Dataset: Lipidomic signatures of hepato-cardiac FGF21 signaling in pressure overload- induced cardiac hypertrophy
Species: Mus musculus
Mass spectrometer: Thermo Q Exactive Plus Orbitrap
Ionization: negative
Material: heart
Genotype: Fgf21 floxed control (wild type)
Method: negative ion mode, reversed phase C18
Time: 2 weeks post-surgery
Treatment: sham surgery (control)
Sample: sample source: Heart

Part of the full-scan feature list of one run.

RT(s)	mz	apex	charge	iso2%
893	609.5585	1.2e5	-	-
893	742.6409	8.0e4	1	-
895	720.6528	1.5e5	1	-
895	817.6527	9.1e4	1	-
896	192.9886	7.2e4	-	-
896	481.3330	6.9e4	-	-
896	698.6143	6.6e4	-	-
897	1011.7656	1.1e5	-	-
897	1037.7813	1.1e5	-	-
898	222.8839	3.0e5	-	-
898	1156.7279	1.4e5	1	32
898	234.8197	9.8e4	-	-
899	325.1850	2.8e5	-	-
899	1393.9192	1.2e5	1	-
899	339.2007	1.6e5	-	-
900	793.6151	2.6e5	-	-
900	759.4797	1.5e5	2	-
900	1467.9322	1.3e5	1	-
901	734.4719	1.7e5	2	-
904	1259.3485	7.7e4	-	-
906	879.4595	1.1e5	1	-
906	1433.9504	1.8e5	1	49
907	779.5819	2.0e5	1	-
907	1032.8016	1.2e5	1	27
908	892.7414	9.1e4	1	-
908	772.4876	2.2e5	2	-
909	201.8582	8.4e4	-	-
909	1369.9177	6.9e4	1	-
910	1457.9504	7.7e4	1	67
910	918.7572	7.4e4	1	-
911	220.8867	3.4e5	-	-
911	473.2829	1.1e5	1	-
911	187.9409	9.3e4	-	-
911	673.4827	8.8e4	-	-
911	218.9880	7.9e4	-	-
911	405.0170	6.8e4	-	-
912	200.8580	2.8e5	-	-
912	1483.9647	1.8e5	1	57
912	258.9008	8.7e4	-	-
912	697.9657	6.6e4	-	-
